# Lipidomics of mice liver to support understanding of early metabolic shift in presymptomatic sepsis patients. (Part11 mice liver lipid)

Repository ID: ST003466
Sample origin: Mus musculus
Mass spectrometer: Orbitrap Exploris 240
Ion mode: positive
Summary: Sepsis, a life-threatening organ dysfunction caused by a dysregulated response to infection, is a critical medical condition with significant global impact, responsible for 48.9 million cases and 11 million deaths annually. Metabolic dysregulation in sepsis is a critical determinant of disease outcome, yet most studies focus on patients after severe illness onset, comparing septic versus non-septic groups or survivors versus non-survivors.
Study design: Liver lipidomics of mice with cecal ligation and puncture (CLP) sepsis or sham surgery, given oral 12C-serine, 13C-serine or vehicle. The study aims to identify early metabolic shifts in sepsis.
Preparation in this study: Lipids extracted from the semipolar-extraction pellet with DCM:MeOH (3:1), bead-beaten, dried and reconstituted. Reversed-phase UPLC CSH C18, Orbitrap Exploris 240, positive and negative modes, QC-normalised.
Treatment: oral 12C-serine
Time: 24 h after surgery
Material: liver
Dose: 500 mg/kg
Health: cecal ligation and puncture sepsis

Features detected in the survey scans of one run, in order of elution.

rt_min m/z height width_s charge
9.68 583.514 3.0e5 5 -
9.68 227.451 3.0e5 10 -
9.68 716.524 2.7e5 8 -
9.68 202.898 2.6e5 8 -
9.68 637.480 2.4e5 10 -
9.70 865.640 9.1e5 6 1
9.70 821.591 8.0e5 8 -
9.70 770.605 7.2e5 7 -
9.70 770.560 3.4e5 7 -
9.70 794.598 3.3e5 5 -
9.70 823.098 2.8e5 7 -
9.70 651.533 2.6e5 5 -
9.70 470.368 1.7e5 22 -
9.71 836.515 7.2e5 13 1
9.71 820.546 7.1e5 4 2
9.71 876.504 6.1e5 10 -
9.71 720.547 5.5e5 3 -
9.71 1225.346 4.9e5 7 2
9.71 1236.842 4.2e5 7 -
9.71 864.072 3.5e5 8 -
9.71 869.653 2.9e5 14 -
9.72 830.502 1.1e6 8 1
9.72 203.086 1.1e6 9 -
9.72 424.778 7.2e5 9 2
9.72 829.575 6.6e5 9 2
9.72 202.653 6.4e5 9 -
9.72 202.904 3.5e5 10 -
9.72 572.437 2.7e5 5 -
9.72 227.448 2.7e5 11 -
9.72 426.343 1.8e5 7 -
9.73 822.091 9.1e5 7 2
9.73 890.539 5.9e5 6 1
9.73 202.647 3.5e5 8 -
9.73 350.254 2.7e5 20 -
9.74 917.557 6.7e5 12 1
9.74 968.560 3.6e5 11 -
9.74 236.168 3.4e5 21 -
9.74 222.112 2.7e5 20 -
9.74 489.757 2.7e5 4 -
9.75 824.556 9.2e5 11 1
9.75 962.539 4.2e5 16 -
9.75 868.653 4.1e5 13 -
9.75 899.494 3.1e5 4 -
9.76 966.560 7.6e5 12 -
9.76 924.269 3.2e5 9 1
9.76 1226.879 3.0e5 4 -
9.77 916.548 2.4e5 5 -
9.78 936.232 4.1e5 7 -
9.78 874.571 2.2e5 7 -
9.78 702.213 1.7e5 7 1
9.78 966.480 1.7e5 4 -
9.78 1008.611 1.5e5 3 -
9.79 922.217 1.0e6 9 1
9.79 387.215 1.7e5 5 -
9.79 694.521 1.6e5 3 -
9.79 720.544 1.6e5 3 -
9.80 858.599 9.5e5 9 1
9.80 938.231 3.3e5 6 1
9.80 891.285 1.8e5 5 -
9.80 372.244 1.5e5 7 -
9.81 950.247 3.8e5 9 1
9.81 890.280 1.9e5 6 -
9.83 937.234 3.4e5 7 -
9.83 917.116 1.9e5 5 -
9.84 915.117 1.6e5 9 -
9.85 603.439 1.1e6 9 1
9.86 587.465 1.3e6 10 1
9.86 610.540 5.4e5 9 1
9.86 926.217 2.9e5 7 -
9.86 232.928 1.4e5 14 -
9.87 582.509 9.6e5 11 1
9.88 214.918 2.5e5 21 -
9.88 624.557 2.3e5 10 -
9.89 288.922 2.7e5 15 -
9.89 716.524 1.3e5 7 -
9.90 350.892 2.4e5 15 -
9.95 282.905 3.4e5 17 -
9.99 640.566 1.9e5 7 1
9.99 245.100 1.4e5 15 -
10.00 722.529 5.3e5 8 -
10.00 477.756 1.6e5 3 -
10.01 242.121 1.9e5 18 -
10.02 848.615 4.7e5 13 -
10.02 733.620 2.9e5 8 -
10.02 716.437 2.0e5 4 -
10.04 734.571 5.6e5 4 -
10.04 849.621 4.1e5 9 -
10.04 1000.513 2.6e5 5 -
10.04 331.248 2.5e5 3 -
10.04 361.366 2.3e5 6 -
10.05 878.580 3.2e5 6 -
10.05 905.044 2.5e5 3 -
10.06 938.539 1.1e6 12 -
10.06 827.561 5.7e5 9 -
10.06 564.534 2.7e5 10 -
10.07 942.560 1.5e6 12 1
10.07 906.547 8.3e5 7 1
10.07 893.559 8.3e5 12 1
10.07 840.570 6.5e5 10 -
10.07 855.574 5.1e5 11 -
10.07 842.082 5.1e5 9 -
10.07 868.545 4.5e5 12 -
10.07 867.540 4.0e5 14 -
10.07 1192.387 3.6e5 8 -
10.08 1190.389 9.7e5 9 2
10.08 1232.869 8.5e5 8 2
10.08 892.544 6.0e5 10 -
10.08 748.587 4.6e5 11 -
10.08 1020.538 4.4e5 12 -
10.08 1266.355 4.4e5 8 -
10.08 526.432 3.4e5 9 -
10.08 835.058 3.3e5 5 -
10.08 902.565 3.0e5 6 -
10.09 770.560 5.7e5 10 -
10.09 844.652 5.5e5 14 -
10.09 854.576 5.2e5 12 -
10.09 1239.364 4.4e5 5 -
10.10 1198.373 9.9e5 7 2
10.10 866.542 9.3e5 10 -
10.10 1201.379 7.7e5 8 2
10.10 873.560 6.3e5 10 -
10.10 807.076 6.0e5 7 -
10.10 859.691 5.8e5 10 1
10.10 1248.370 5.5e5 5 1
10.10 1214.884 4.6e5 5 -
10.10 922.515 4.1e5 12 -
10.10 794.606 3.9e5 8 -
10.10 227.450 3.8e5 7 -
10.10 1006.526 3.5e5 14 -
10.10 869.542 2.9e5 9 -
10.11 1232.364 7.8e5 6 1
10.11 939.542 6.4e5 13 -
10.11 818.607 5.7e5 10 1
10.11 841.069 4.4e5 7 2
10.11 834.552 3.9e5 6 1
10.11 860.522 3.9e5 15 -
10.11 1258.856 3.8e5 7 -
10.11 871.051 3.4e5 9 -
10.11 830.640 3.3e5 9 -
10.12 412.778 1.2e6 10 2
10.12 1239.869 6.3e5 6 2
10.12 810.086 6.2e5 5 -
10.12 477.756 4.6e5 5 -
10.12 1241.349 4.5e5 10 -
10.12 468.389 2.4e5 41 -
10.13 203.086 1.2e6 9 -
10.13 984.234 8.7e5 10 1
10.13 874.571 5.4e5 12 -
10.13 845.653 4.3e5 13 -
10.16 970.556 1.0e6 12 1
10.16 928.530 4.5e5 13 -
10.16 816.569 4.0e5 3 -
10.16 856.079 3.1e5 5 -
10.17 740.518 7.3e5 12 -
10.17 734.571 4.5e5 5 -
10.17 350.254 1.8e5 16 -
10.18 1013.266 3.0e5 5 -
10.18 1012.267 2.8e5 6 -
10.18 484.385 1.9e5 11 -
10.19 1399.074 6.9e5 5 1
10.19 878.581 3.0e5 5 -
10.19 902.573 1.6e5 5 -
10.20 424.363 1.4e5 14 -
10.21 679.471 1.4e6 8 -
10.21 861.525 2.1e5 3 -
10.22 686.572 7.0e5 9 1
10.22 610.532 6.6e5 9 -
10.22 700.588 3.4e5 8 1
10.22 573.488 2.9e5 7 -
10.22 591.499 2.8e5 10 -
10.22 337.274 2.2e5 6 -
10.22 675.452 1.4e5 7 -
10.22 862.631 1.3e5 5 -
10.23 1203.973 4.3e5 5 1
10.23 245.100 2.0e5 13 -
10.23 1102.264 1.6e5 7 -
10.24 650.572 9.8e5 11 1
10.24 1044.203 7.3e5 11 1
10.24 664.586 2.5e5 9 1
10.25 649.553 1.3e5 7 -
10.26 214.918 2.6e5 16 -
10.26 1101.263 2.1e5 7 -
10.29 350.893 2.1e5 11 -
10.29 1100.267 1.7e5 7 -
10.30 288.922 2.9e5 12 -
10.32 282.905 2.9e5 11 -
10.34 802.284 1.6e5 7 -
10.36 864.462 1.7e5 7 -
10.36 879.265 1.4e5 3 -
10.37 371.240 8.0e5 18 -
10.37 236.168 3.5e5 15 -
10.37 797.054 2.6e5 3 -
10.37 891.284 2.0e5 5 -
10.37 512.416 1.8e5 17 -
10.37 521.327 1.6e5 3 -
10.37 890.464 1.5e5 3 -
10.39 689.513 8.9e5 8 -
10.39 705.486 8.0e5 9 -
10.39 726.604 1.8e5 5 -
10.39 387.215 1.5e5 6 -
10.39 338.342 1.4e5 5 -
10.39 225.132 1.4e5 12 -
10.40 864.251 7.7e5 10 1
10.40 942.477 4.0e5 16 1
10.40 869.496 1.6e5 4 -
10.40 796.546 1.5e5 5 -
10.40 554.175 1.4e5 14 -
10.40 1034.679 1.3e5 4 -
10.41 812.518 1.3e6 16 -
10.41 772.640 2.7e5 8 -
10.41 858.513 2.5e5 7 -
10.41 855.149 2.0e5 6 -
10.41 870.601 1.9e5 4 -
10.41 372.244 1.5e5 8 -
10.42 862.251 1.1e6 10 -
10.42 718.575 8.9e5 10 1
10.42 876.268 4.1e5 9 1
10.42 838.523 3.2e5 12 -
10.42 832.581 3.1e5 12 -
10.42 890.281 2.3e5 7 -
10.42 843.478 1.7e5 7 -
10.42 1173.314 1.6e5 3 -
10.43 817.192 8.4e5 9 -
10.43 745.621 8.0e5 9 1
10.43 759.574 7.6e5 12 -
10.43 782.567 6.5e5 13 -
10.43 784.584 6.3e5 9 1
10.43 690.516 4.4e5 12 -
10.43 836.530 3.4e5 11 -
10.43 854.514 2.9e5 5 -
10.43 920.482 1.9e5 10 -
10.44 684.556 1.5e6 9 1
10.44 852.507 1.4e6 14 -
10.44 807.509 1.3e6 12 1
10.44 863.252 1.1e6 10 -
10.44 771.632 7.9e5 8 -
10.44 818.195 7.0e5 9 1
10.44 1059.348 6.6e5 9 -
10.44 904.470 3.6e5 6 -
10.44 793.552 3.4e5 12 -
10.44 1194.285 3.2e5 10 -
10.44 949.506 2.4e5 4 -
10.44 388.254 2.0e5 13 -
10.44 514.395 1.5e5 16 -
10.45 788.029 1.3e6 9 -
10.45 1041.333 9.4e5 12 1
10.45 1171.299 7.0e5 9 2
10.45 1182.292 4.6e5 10 -
10.45 712.586 3.8e5 11 -
10.45 806.567 3.5e5 11 -
10.45 856.530 2.3e5 7 -
10.45 773.569 2.2e5 7 -
10.45 268.978 2.1e5 5 -
10.45 283.175 1.9e5 11 -
10.46 573.490 4.1e5 7 -
10.46 964.251 3.8e5 8 1
10.46 734.571 3.6e5 7 -
10.46 403.754 3.4e5 11 -
10.46 540.448 3.3e5 8 -
10.46 824.473 2.8e5 11 -
10.47 1193.280 4.2e5 7 2
10.47 736.475 3.8e5 9 -
10.47 607.393 3.6e5 3 -
10.47 748.543 3.4e5 9 -
10.47 783.571 3.4e5 12 -
10.47 842.476 3.3e5 15 -
10.47 304.300 2.8e5 35 -
10.47 837.531 2.5e5 13 -
10.47 355.070 2.3e5 11 -
10.48 792.542 1.5e6 12 -
10.48 758.571 1.4e6 12 -
10.48 787.529 1.3e6 10 1
10.48 772.565 1.0e6 9 -
10.48 1431.001 8.3e5 6 1
10.48 1172.305 7.8e5 8 -
10.48 1172.805 4.2e5 9 -
10.48 936.460 4.1e5 16 -
10.48 843.648 3.5e5 12 -
10.48 299.062 3.3e5 10 -
10.48 789.033 3.3e5 10 -
10.48 359.028 3.2e5 7 -
10.48 1201.770 2.4e5 6 -
10.48 337.274 1.7e5 10 -
10.49 1058.350 1.1e6 9 -
10.49 874.486 1.1e6 16 1
10.49 627.533 8.3e5 9 1
10.49 1182.791 6.9e5 10 2
10.49 813.522 6.4e5 16 1
10.49 749.590 4.1e5 9 -
10.49 1006.284 3.5e5 10 -
10.49 766.538 2.7e5 15 -
10.50 203.086 9.3e5 9 -
10.50 725.538 4.0e5 9 -
10.50 1000.424 2.8e5 5 -
10.50 227.449 2.7e5 11 -
10.50 1204.778 2.7e5 9 -
10.50 880.505 2.1e5 7 -
10.52 1040.332 1.0e6 12 -
10.52 853.507 7.6e5 12 -
10.52 721.507 5.5e5 10 -
10.52 331.248 3.9e5 13 -
10.52 1022.218 3.7e5 12 -
10.52 1276.928 2.7e5 6 -
10.52 1385.977 2.5e5 6 -
10.52 239.149 2.4e5 14 -
10.53 748.586 7.8e5 9 -
10.53 848.506 5.9e5 9 1
10.53 1044.332 3.7e5 6 -
10.53 1044.202 2.7e5 10 -
10.53 665.493 1.3e5 7 -
10.54 694.496 1.4e6 9 1
10.54 1370.957 8.7e5 7 -
10.54 778.587 5.3e5 9 1
10.54 1019.217 4.6e5 11 1
10.54 820.621 4.0e5 12 1
10.54 1347.884 3.3e5 7 1
10.54 600.467 2.2e5 9 -
10.54 396.332 1.9e5 5 -
10.55 796.622 5.3e5 11 1
10.55 1039.314 3.3e5 14 -
10.55 828.493 2.6e5 7 -
10.55 851.521 2.4e5 7 -
10.55 537.535 2.2e5 8 -
10.55 747.408 1.5e5 7 -
10.56 679.471 3.0e5 7 -
10.56 258.098 2.9e5 5 -
10.56 864.458 2.2e5 7 -
10.56 223.064 1.6e5 41 -
10.57 1371.961 8.5e5 7 1
10.57 816.550 4.8e5 8 -
10.57 696.505 2.7e5 3 -
10.59 214.090 1.5e5 9 -
10.60 297.082 1.5e5 66 -
10.61 1046.203 1.9e5 9 -
10.61 227.175 1.5e5 55 -
10.64 214.918 2.7e5 155 -
10.64 562.518 1.8e5 11 -
10.66 985.237 5.3e5 12 1
10.67 984.236 5.3e5 12 -
10.68 540.535 5.0e5 11 1
10.70 282.905 3.4e5 153 -
10.76 824.615 4.6e5 20 1
10.81 862.630 1.9e5 15 -
10.82 608.525 6.5e5 10 -
10.82 823.641 1.4e5 14 -
10.84 613.481 8.5e5 9 1
10.84 629.454 4.8e5 11 1
10.84 1230.990 1.8e5 7 -
10.84 863.634 1.6e5 11 1
10.85 675.567 3.6e5 11 -
10.85 609.529 3.0e5 11 1
10.85 701.465 2.3e5 8 1
10.86 690.603 1.2e6 9 1
10.86 617.514 8.5e5 9 1
10.86 648.556 3.1e5 9 1
10.86 822.637 2.6e5 11 -
10.86 912.457 2.0e5 12 -
10.86 650.572 1.6e5 9 1
10.86 805.495 1.4e5 15 -
10.86 656.401 1.4e5 17 -
10.87 834.220 5.3e5 9 1
10.87 337.274 2.7e5 9 -
10.87 660.556 2.6e5 9 -
10.87 683.503 2.3e5 9 -
10.87 615.486 1.4e5 9 -
10.88 828.506 5.9e5 12 1
10.88 661.553 4.6e5 9 -
10.88 599.503 2.5e5 8 1
10.88 1229.987 2.2e5 7 -
10.88 834.515 1.3e5 10 -
10.89 834.599 9.4e5 10 1
10.89 788.518 5.7e5 13 1
10.89 782.504 3.9e5 11 1
10.89 1488.100 3.8e5 9 1
10.89 817.644 3.6e5 9 1
10.89 706.579 2.0e5 9 1
10.89 858.598 1.6e5 6 -
10.90 794.608 2.9e5 11 1
10.90 203.086 1.9e5 13 -
10.90 628.195 1.5e5 91 -
10.90 203.081 1.3e5 9 -
10.92 747.563 7.1e5 10 1
10.92 804.491 2.2e5 23 -
10.92 603.535 1.5e5 9 -
10.93 850.488 5.2e5 12 1
10.93 918.473 2.3e5 12 1
10.93 818.478 1.4e5 13 1
10.94 371.240 5.8e5 12 1
10.94 850.571 1.6e5 8 -
10.95 770.569 1.3e6 14 -
10.95 245.100 1.4e5 51 -
10.96 838.629 5.0e5 20 -
10.97 752.559 8.6e5 12 1
10.99 771.572 5.9e5 14 1
11.00 776.559 7.4e5 11 1
11.02 839.634 2.4e5 24 1
11.08 670.188 1.4e5 10 1
11.09 747.609 7.9e5 18 1
11.11 232.928 1.5e5 152 -
11.14 1044.204 2.7e5 26 1
